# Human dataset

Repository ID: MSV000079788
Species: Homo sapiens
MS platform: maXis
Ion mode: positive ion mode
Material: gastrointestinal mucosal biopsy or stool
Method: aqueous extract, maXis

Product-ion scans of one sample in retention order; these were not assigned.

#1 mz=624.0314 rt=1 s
477.988 = 435
540.005 = 1112
622.028 = 9999

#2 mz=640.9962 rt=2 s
226.917 = 2298
259.315 = 2069
298.996 = 2798
371.823 = 2031
383.912 = 2683
389.356 = 2031
397.813 = 2261
433.909 = 2490
455.976 = 3332
500.965 = 2184
509.941 = 2184
518.014 = 2337
582.024 = 2107
602.017 = 9999
603.016 = 2337
603.033 = 2375
622.019 = 2683
630.988 = 3027

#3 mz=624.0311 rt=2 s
477.986 = 636
540.005 = 1288
558.015 = 515
622.028 = 9999

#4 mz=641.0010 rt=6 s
186.013 = 985
228.963 = 1150
306.932 = 967
306.971 = 1131
331.205 = 967
415.978 = 1040
458.011 = 967
466.332 = 967
475.080 = 1022
502.552 = 1113
518.003 = 967
540.005 = 1642
562.006 = 1167
581.999 = 1222
582.030 = 1733
602.019 = 9999
603.025 = 1660
630.993 = 1606

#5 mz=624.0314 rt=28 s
540.005 = 1140
558.016 = 409
622.028 = 9999

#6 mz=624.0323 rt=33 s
477.987 = 420
540.005 = 1293
622.028 = 9999

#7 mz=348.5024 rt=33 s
129.099 = 1139
130.089 = 1022
136.061 = 9999
137.045 = 4992
137.076 = 1039
152.050 = 1692
168.109 = 1072
215.078 = 1809
216.138 = 1172
227.896 = 1039
237.026 = 1105
245.854 = 1122
253.101 = 1039
253.151 = 1222
255.095 = 1189
263.123 = 1139
280.102 = 1172
287.343 = 1072

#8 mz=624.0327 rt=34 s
477.989 = 536
540.005 = 1140
558.016 = 460
622.028 = 9999

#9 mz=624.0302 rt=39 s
477.990 = 497
540.005 = 1142
558.014 = 405
622.029 = 9999

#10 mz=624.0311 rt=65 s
477.988 = 442
540.005 = 1222
558.017 = 416
622.029 = 9999

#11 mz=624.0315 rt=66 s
477.989 = 503
540.005 = 1290
558.014 = 410
622.029 = 9999

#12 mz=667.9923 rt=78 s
131.961 = 557
238.114 = 539
327.218 = 539
334.932 = 548
347.029 = 638
397.892 = 530
477.997 = 961
488.544 = 521
540.002 = 809
540.048 = 557
558.012 = 719
584.389 = 503
602.026 = 665
604.139 = 512
616.242 = 539
622.024 = 9999
623.031 = 2822
624.043 = 1644

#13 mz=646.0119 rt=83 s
143.085 = 1015
306.040 = 1165
399.864 = 1241
412.066 = 1222
450.824 = 1165
455.493 = 1147
478.836 = 1053
496.255 = 1203
497.870 = 1053
525.788 = 1147
530.920 = 1203
539.859 = 1184
540.497 = 1184
559.865 = 1128
593.541 = 1128
623.025 = 1278
644.008 = 9999
646.014 = 1260

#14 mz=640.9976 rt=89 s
102.976 = 1876
247.921 = 1948
332.944 = 1544
388.873 = 1472
403.830 = 1401
404.450 = 1639
408.165 = 1567
412.915 = 1544
422.269 = 1378
437.886 = 1449
455.974 = 1733
494.054 = 1401
518.000 = 1924
520.144 = 1401
540.012 = 2280
562.015 = 2185
582.019 = 2588
602.020 = 9999

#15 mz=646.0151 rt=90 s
129.080 = 828
152.056 = 828
175.085 = 1012
259.087 = 1012
268.063 = 799
330.130 = 813
370.822 = 828
401.007 = 927
406.799 = 998
430.397 = 799
437.420 = 927
442.919 = 856
452.139 = 842
501.206 = 884
528.077 = 784
542.229 = 1012
549.618 = 813
644.007 = 9999

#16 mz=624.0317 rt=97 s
477.987 = 475
540.004 = 1311
558.017 = 454
622.028 = 9999

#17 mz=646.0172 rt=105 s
134.034 = 831
241.081 = 787
255.111 = 773
317.113 = 976
363.341 = 1006
370.887 = 699
428.904 = 714
457.185 = 758
480.137 = 816
489.966 = 831
505.220 = 947
516.990 = 787
538.001 = 787
538.223 = 802
561.179 = 1020
587.217 = 787
622.042 = 1035
644.008 = 9999

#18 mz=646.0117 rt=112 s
113.074 = 997
152.061 = 854
186.127 = 823
195.084 = 823
213.033 = 839
250.091 = 902
319.990 = 854
345.700 = 1028
352.068 = 839
379.953 = 965
415.742 = 807
452.914 = 934
468.337 = 1139
470.899 = 1012
485.101 = 949
517.827 = 823
534.908 = 886
644.009 = 9999

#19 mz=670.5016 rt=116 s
152.057 = 1324
213.089 = 1418
325.902 = 1371
329.950 = 1229
332.953 = 1324
393.680 = 1608
429.856 = 1324
450.043 = 1678
474.946 = 1560
490.817 = 1608
496.299 = 1395
559.672 = 1418
560.788 = 1867
602.010 = 3357
620.975 = 1560
622.027 = 9999
623.032 = 5888
624.057 = 1631

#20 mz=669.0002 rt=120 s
136.062 = 455
152.050 = 917
201.101 = 455
342.135 = 448
373.964 = 413
387.728 = 434
477.983 = 689
539.993 = 1013
540.987 = 682
556.691 = 427
558.029 = 689
602.016 = 978
603.020 = 676
622.026 = 9999
623.027 = 2556
624.018 = 462
624.053 = 544
648.445 = 462

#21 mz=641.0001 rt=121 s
132.983 = 1841
245.121 = 1902
272.927 = 1902
316.964 = 2484
337.004 = 2086
410.839 = 1932
463.732 = 1871
476.001 = 2362
477.000 = 1902
513.354 = 1902
539.999 = 2700
549.082 = 1871
562.012 = 2270
582.019 = 3803
602.013 = 9999
603.029 = 6689
617.978 = 2239
619.968 = 2025

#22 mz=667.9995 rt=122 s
152.063 = 459
175.069 = 402
313.206 = 402
344.173 = 417
399.701 = 424
448.840 = 431
493.775 = 438
518.575 = 494
540.007 = 1172
576.564 = 402
602.019 = 657
622.029 = 9999
623.023 = 1828

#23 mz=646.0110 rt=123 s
112.050 = 1023
320.910 = 814
359.180 = 709
362.734 = 709
378.821 = 774
399.144 = 722
413.939 = 774
423.018 = 814
425.161 = 840
443.267 = 735
479.904 = 1089
480.231 = 722
498.137 = 709
515.412 = 709
547.222 = 709
609.945 = 722
622.052 = 853
644.008 = 9999

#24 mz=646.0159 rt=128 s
112.046 = 1210
136.062 = 1085
185.008 = 1032
200.103 = 1103
210.064 = 1067
324.822 = 1512
428.339 = 1174
451.395 = 1157
456.109 = 1139
497.870 = 1192
506.988 = 1085
510.148 = 1174
524.597 = 1192
577.902 = 1032
622.065 = 1583
644.007 = 9999
644.493 = 1067
646.018 = 1743

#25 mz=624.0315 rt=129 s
477.988 = 466
540.005 = 1297
622.028 = 9999

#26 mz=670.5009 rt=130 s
152.056 = 1860
287.954 = 980
342.146 = 1013
350.859 = 1196
351.967 = 1213
393.040 = 980
455.984 = 1047
459.865 = 1229
476.009 = 997
487.739 = 1080
495.462 = 1047
509.294 = 980
539.997 = 1677
547.111 = 1096
601.959 = 1312
622.028 = 9999
623.022 = 2741
624.035 = 1528

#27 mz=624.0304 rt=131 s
477.988 = 523
540.004 = 1227
622.028 = 9999

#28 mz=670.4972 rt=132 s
130.102 = 1063
163.031 = 964
218.992 = 864
311.970 = 947
368.404 = 914
378.705 = 914
401.824 = 1080
413.178 = 930
417.245 = 880
529.949 = 1146
531.278 = 980
540.001 = 1295
602.026 = 2741
622.024 = 9999
623.032 = 5214
624.025 = 1478
628.990 = 964
661.986 = 1096

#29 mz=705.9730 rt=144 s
251.178 = 1855
255.137 = 1883
312.998 = 1662
314.260 = 1745
319.976 = 1911
420.219 = 1717
511.124 = 1745
571.933 = 2077
584.952 = 1745
602.006 = 3933
603.035 = 2741
622.101 = 1938
639.536 = 1717
644.005 = 7421
645.009 = 1883
686.005 = 1883
703.199 = 2189
705.973 = 9999

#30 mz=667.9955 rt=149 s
176.071 = 630
247.943 = 735
379.426 = 630
412.422 = 696
476.957 = 592
476.994 = 592
477.993 = 782
503.986 = 659
527.853 = 677
533.193 = 601
540.007 = 1755
600.506 = 601
602.016 = 964
621.933 = 659
622.028 = 9999
623.028 = 1612
624.058 = 754
647.311 = 630

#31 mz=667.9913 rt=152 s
113.053 = 732
152.053 = 1201
185.002 = 675
327.060 = 709
393.976 = 801
414.757 = 698
455.980 = 789
459.166 = 698
511.264 = 778
540.008 = 778
567.657 = 709
568.502 = 755
599.794 = 767
622.027 = 9999
623.034 = 2368
624.050 = 972
629.485 = 846
648.973 = 870

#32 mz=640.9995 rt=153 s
81.999 = 2600
152.060 = 3401
257.993 = 2639
288.001 = 2759
356.334 = 2680
433.864 = 2719
451.938 = 2600
461.057 = 2759
469.182 = 2600
518.001 = 3200
539.999 = 4040
540.608 = 2600
543.335 = 3559
582.010 = 3601
602.020 = 9999
603.015 = 4399
634.072 = 2719
637.954 = 2680

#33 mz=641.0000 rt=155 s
112.048 = 1680
270.107 = 1783
304.011 = 1783
373.956 = 1654
404.718 = 1783
406.851 = 1680
463.016 = 1680
513.164 = 1731
517.999 = 2507
521.748 = 1601
537.323 = 1680
562.008 = 1783
562.132 = 1680
602.025 = 9999
602.536 = 1835
603.029 = 3979
621.994 = 1990
640.997 = 2093

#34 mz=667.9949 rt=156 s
125.994 = 529
145.046 = 632
273.154 = 546
291.939 = 537
337.260 = 520
379.759 = 520
404.074 = 563
443.045 = 580
444.197 = 537
457.883 = 580
477.976 = 710
540.004 = 1525
545.129 = 659
602.015 = 832
622.027 = 9999
623.028 = 1473
624.025 = 875
665.966 = 607

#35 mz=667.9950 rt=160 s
129.100 = 915
152.055 = 1279
169.065 = 590
199.105 = 640
201.084 = 630
203.098 = 689
411.408 = 709
515.416 = 600
538.786 = 640
539.992 = 817
542.071 = 659
562.024 = 718
584.197 = 640
622.026 = 9999
623.031 = 1771
642.832 = 630
657.268 = 699
665.698 = 620

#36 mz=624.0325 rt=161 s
477.987 = 531
540.005 = 1255
622.028 = 9999

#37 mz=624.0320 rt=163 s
477.988 = 433
540.004 = 1280
622.028 = 9999

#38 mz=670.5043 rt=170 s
148.060 = 1103
187.109 = 1103
195.115 = 1156
249.107 = 1068
286.129 = 1156
347.130 = 1226
357.718 = 1208
397.190 = 1191
423.136 = 1068
528.223 = 1120
550.253 = 1103
552.271 = 1103
561.891 = 1086
597.967 = 1103
602.024 = 1349
611.199 = 1173
612.774 = 1120
622.026 = 9999

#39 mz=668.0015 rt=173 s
120.081 = 988
177.015 = 975
187.108 = 1412
206.125 = 847
217.082 = 834
240.125 = 1219
333.164 = 911
413.226 = 962
414.194 = 860
419.207 = 873
475.990 = 1078
536.673 = 950
536.848 = 1078
559.827 = 937
592.955 = 1219
622.025 = 9999
623.017 = 1553
657.523 = 975

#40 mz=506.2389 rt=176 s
110.070 = 3706
127.085 = 1561
156.077 = 9999
167.081 = 1836
170.131 = 1732
173.125 = 1715
185.096 = 1544
188.102 = 2486
197.129 = 2624
198.083 = 2160
199.063 = 1544
216.093 = 2230
250.118 = 1647
257.122 = 1887
258.122 = 1544
312.156 = 3979
394.209 = 1836
399.197 = 2041

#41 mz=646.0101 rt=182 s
167.091 = 893
222.134 = 941
226.129 = 1196
298.110 = 1212
308.185 = 925
322.390 = 989
330.140 = 941
347.177 = 909
396.829 = 925
460.741 = 909
466.165 = 1005
511.092 = 1196
519.572 = 941
527.450 = 1291
568.292 = 973
577.945 = 1451
644.004 = 9999
646.001 = 1817

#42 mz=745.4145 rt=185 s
139.094 = 1191
153.061 = 1191
169.101 = 2325
183.110 = 1191
253.155 = 1305
267.145 = 1153
360.101 = 1153
382.210 = 1172
388.132 = 1172
474.508 = 1247
481.164 = 1210
551.622 = 1285
562.019 = 1153
567.619 = 1172
573.066 = 1341
622.012 = 2590
659.392 = 1210
745.420 = 9999

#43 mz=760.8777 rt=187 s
170.104 = 2898
240.135 = 7206
241.083 = 3549
241.134 = 2455
342.127 = 9999
360.126 = 3994
413.169 = 4987
414.165 = 2480
431.174 = 3186
444.242 = 3942
479.264 = 2507
541.290 = 3498
545.794 = 2898
598.167 = 3132
622.033 = 2428
677.972 = 4309
695.964 = 4699
721.953 = 4489

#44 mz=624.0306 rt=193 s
477.987 = 503
540.006 = 1379
558.014 = 478
622.028 = 9999

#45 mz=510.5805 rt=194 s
102.055 = 2595
110.070 = 6108
129.066 = 2228
129.104 = 2130
136.075 = 9999
175.117 = 2705
181.108 = 2154
201.086 = 3684
209.103 = 2961
266.122 = 1970
269.125 = 1799
286.145 = 2093
287.138 = 2350
304.160 = 1909
337.153 = 1836
337.192 = 3071
365.191 = 3083
488.276 = 4834

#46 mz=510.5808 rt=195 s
110.072 = 9999
136.075 = 7568
137.079 = 3073
155.079 = 2373
157.129 = 3105
175.117 = 6161
201.086 = 3269
209.101 = 5493
227.103 = 2776
266.121 = 4582
269.122 = 2612
304.161 = 3508
309.165 = 2492
337.197 = 4909
365.195 = 3447
417.241 = 4672
436.231 = 2881
488.279 = 5283

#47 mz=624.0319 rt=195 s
477.988 = 540
540.004 = 1289
558.013 = 453
622.028 = 9999

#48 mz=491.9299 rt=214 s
129.102 = 9999
136.077 = 2439
147.111 = 3769
169.098 = 2439
187.106 = 5288
196.111 = 3093
243.132 = 2397
244.166 = 9198
245.169 = 2541
258.104 = 2439
280.132 = 2583
283.143 = 3134
290.097 = 4077
302.153 = 3647
357.248 = 2663
389.169 = 2561
414.229 = 3955
415.225 = 2418

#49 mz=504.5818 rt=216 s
104.053 = 2737
110.072 = 2328
129.102 = 9999
130.103 = 2179
136.074 = 3947
140.065 = 2012
143.116 = 1918
147.112 = 2364
155.079 = 2663
159.092 = 2197
169.132 = 2215
171.075 = 1918
181.062 = 2066
199.074 = 2290
217.079 = 2776
219.078 = 2868
227.068 = 2384
230.148 = 3054

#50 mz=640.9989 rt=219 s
110.071 = 2012
156.083 = 1454
173.138 = 1633
190.127 = 1534
231.097 = 1474
240.137 = 1514
265.109 = 1514
308.011 = 1514
311.208 = 1793
315.354 = 1454
440.752 = 1454
441.986 = 1534
522.198 = 1494
539.991 = 2210
570.349 = 1614
582.005 = 3047
602.023 = 9999
603.038 = 3784

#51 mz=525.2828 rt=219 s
102.054 = 1969
110.072 = 1814
129.101 = 2763
141.107 = 1468
183.150 = 1520
197.159 = 1814
200.135 = 1485
203.119 = 1450
217.079 = 1537
237.132 = 1433
266.882 = 1433
290.091 = 1623
361.193 = 1589
389.859 = 1589
396.223 = 1433
421.202 = 1503
488.210 = 1520
525.286 = 9999

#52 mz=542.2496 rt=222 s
110.071 = 2846
129.101 = 4941
130.081 = 2729
141.062 = 2658
155.080 = 2517
167.077 = 2376
197.127 = 2776
203.137 = 3459
209.100 = 9999
212.100 = 4448
230.144 = 2800
238.114 = 3293
294.143 = 2306
308.171 = 3083
423.200 = 2494
477.222 = 2658
520.204 = 3034
538.219 = 6962

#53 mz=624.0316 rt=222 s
477.988 = 405
540.005 = 1286
558.015 = 419
622.029 = 9999

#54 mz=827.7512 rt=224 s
102.054 = 1167
129.101 = 9999
130.105 = 1220
183.148 = 1134
185.091 = 954
187.071 = 1311
213.087 = 1482
217.081 = 1110
226.118 = 2419
240.132 = 2695
244.130 = 1388
258.142 = 782
313.188 = 1402
355.160 = 1067
442.230 = 837
544.206 = 882
643.302 = 1050
778.384 = 846

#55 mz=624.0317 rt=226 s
477.987 = 451
540.005 = 1145
622.028 = 9999

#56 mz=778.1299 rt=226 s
129.102 = 2422
143.118 = 1900
155.079 = 1537
159.077 = 2096
187.069 = 2201
199.071 = 2318
216.096 = 1680
217.082 = 1940
227.068 = 7460
230.115 = 1576
244.088 = 1979
245.077 = 3125
258.106 = 3073
288.118 = 3073
298.103 = 1537
304.110 = 1783
316.113 = 9999
387.153 = 4543

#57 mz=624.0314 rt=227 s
477.989 = 531
540.005 = 1238
558.015 = 431
622.029 = 9999

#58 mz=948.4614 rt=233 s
129.101 = 1855
143.083 = 1388
143.119 = 1671
169.096 = 1304
187.066 = 1587
227.066 = 3598
245.077 = 3300
246.079 = 1416
286.130 = 1487
288.119 = 1274
301.148 = 2649
316.113 = 9999
317.114 = 1615
373.133 = 1274
387.151 = 8822
487.219 = 1388
944.425 = 1345
948.457 = 1360

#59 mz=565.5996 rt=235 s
102.052 = 1881
129.101 = 9999
136.077 = 1421
173.091 = 1501
184.108 = 1948
185.095 = 1448
187.116 = 1488
195.109 = 1664
213.088 = 2179
216.140 = 1407
226.121 = 2192
227.103 = 1380
240.134 = 2502
268.140 = 1421
341.188 = 1610
344.127 = 2639
409.201 = 1961
472.242 = 1637

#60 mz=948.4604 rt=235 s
227.064 = 5805
243.138 = 1936
245.076 = 2920
258.106 = 1339
288.119 = 3967
301.149 = 2113
316.115 = 9999
317.121 = 2048
318.110 = 1693
370.137 = 1758
387.148 = 7177
388.156 = 3484
466.174 = 1500
485.308 = 1693
601.311 = 1355
622.039 = 1854
623.018 = 1500
948.459 = 2644

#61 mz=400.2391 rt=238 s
93.071 = 2954
110.071 = 3169
115.961 = 5864
117.960 = 5556
120.080 = 9999
129.098 = 3003
133.970 = 4492
143.117 = 6786
157.097 = 5839
167.080 = 2861
173.126 = 7846
185.092 = 3310
197.103 = 4209
201.121 = 3144
228.908 = 3427
255.146 = 4846
256.143 = 3049
392.747 = 6049

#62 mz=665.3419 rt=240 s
120.082 = 1211
129.100 = 3759
152.054 = 1525
171.114 = 2208
187.075 = 1538
200.111 = 1666
211.142 = 1182
215.134 = 1225
227.070 = 1467
282.143 = 1211
318.164 = 1695
477.998 = 1482
592.282 = 1196
592.980 = 1239
602.022 = 1396
622.027 = 9999
623.039 = 1354
665.341 = 1482

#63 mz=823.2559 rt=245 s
114.051 = 1546
120.078 = 1305
129.101 = 9999
198.131 = 1698
213.088 = 2446
216.095 = 1318
226.119 = 2053
231.093 = 1280
243.131 = 1356
244.131 = 1850
344.123 = 3359
401.141 = 1356
456.244 = 1521
523.818 = 1394
530.189 = 2395
557.307 = 1445
657.273 = 1406
779.387 = 1445

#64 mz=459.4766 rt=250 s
110.071 = 8651
120.082 = 3493
129.101 = 3676
130.085 = 2096
136.075 = 9999
137.078 = 2414
146.059 = 2145
166.061 = 2585
197.103 = 1960
198.086 = 2328
207.125 = 2279
235.119 = 7206
237.122 = 5942
257.136 = 2820
282.118 = 2096
284.145 = 2047
285.133 = 2353
400.164 = 2291

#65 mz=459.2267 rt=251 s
110.071 = 9999
120.081 = 3230
129.100 = 929
130.086 = 1399
136.075 = 7065
147.112 = 925
162.102 = 1279
166.060 = 2304
174.089 = 1573
192.101 = 1753
195.086 = 998
207.125 = 1426
235.117 = 3271
237.121 = 3830
257.140 = 1136
283.142 = 943
285.132 = 1095
370.180 = 947

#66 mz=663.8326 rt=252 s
104.052 = 2824
110.069 = 2158
129.101 = 1806
153.106 = 1614
158.099 = 3859
159.089 = 2280
175.117 = 1701
201.121 = 1456
203.121 = 6454
226.122 = 1930
229.153 = 9999
230.154 = 4174
231.119 = 1421
242.108 = 1632
307.187 = 1825
399.139 = 1859
602.016 = 2280
622.021 = 7455

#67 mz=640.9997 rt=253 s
181.093 = 2314
187.148 = 2951
199.103 = 2186
202.116 = 1953
211.112 = 1763
282.107 = 1720
300.165 = 2717
312.194 = 1783
341.159 = 2080
387.693 = 1614
409.191 = 1804
491.271 = 1698
517.998 = 1720
546.305 = 3183
565.048 = 1826
602.021 = 9999
603.012 = 2357
603.293 = 2378

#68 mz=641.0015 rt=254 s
120.081 = 1874
129.100 = 3772
156.075 = 1849
166.097 = 2312
171.112 = 2773
181.102 = 2214
187.138 = 2433
215.136 = 3042
226.153 = 2141
282.141 = 2384
301.206 = 1874
382.214 = 1874
439.275 = 2263
474.257 = 1825
581.804 = 1898
582.011 = 1898
602.021 = 9999
636.314 = 1849

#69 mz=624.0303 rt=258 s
477.989 = 533
540.005 = 1254
558.015 = 472
622.028 = 9999

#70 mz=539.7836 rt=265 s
102.056 = 1603
110.072 = 3996
120.080 = 9999
129.102 = 1850
138.096 = 1896
155.075 = 1760
171.110 = 1919
177.099 = 3205
185.091 = 1986
191.114 = 2009
212.111 = 2595
255.149 = 2190
292.694 = 2212
315.142 = 1715
361.669 = 1738
420.888 = 2054
421.178 = 1693
449.211 = 1625

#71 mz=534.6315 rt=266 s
120.079 = 2656
129.102 = 9999
130.108 = 2551
147.076 = 3132
158.089 = 2179
173.126 = 3195
199.109 = 3049
200.133 = 3071
201.122 = 4233
227.102 = 7177
231.149 = 2137
275.170 = 4980
280.123 = 2179
315.156 = 2510
346.209 = 2739
374.170 = 3237
460.247 = 2656
473.240 = 2345

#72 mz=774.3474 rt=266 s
127.088 = 1432
129.102 = 1470
143.081 = 2561
158.044 = 1559
231.060 = 4397
273.070 = 4018
274.076 = 1914
324.086 = 1597
370.083 = 1673
388.098 = 9999
389.095 = 3017
473.187 = 3105
474.187 = 1483
501.181 = 6894
572.217 = 6161
573.221 = 2573
623.025 = 1914
643.263 = 2331

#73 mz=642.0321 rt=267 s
129.101 = 3696
171.078 = 1902
171.110 = 2993
200.136 = 2324
201.125 = 2993
202.118 = 2553
226.119 = 9999
229.116 = 3557
240.136 = 2059
245.078 = 2306
325.184 = 6601
412.216 = 2113
495.256 = 2025
496.256 = 1795
513.261 = 2341
522.246 = 1831
546.295 = 2905
602.021 = 3203

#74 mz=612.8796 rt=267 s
120.079 = 4231
129.100 = 4978
141.099 = 2093
159.088 = 2372
165.103 = 2607
180.101 = 2649
187.072 = 1944
187.141 = 2544
201.124 = 2629
215.097 = 3674
215.140 = 9999
303.170 = 2136
328.186 = 1816
396.267 = 1965
456.289 = 3376
513.239 = 2243
594.423 = 1837
612.888 = 4401
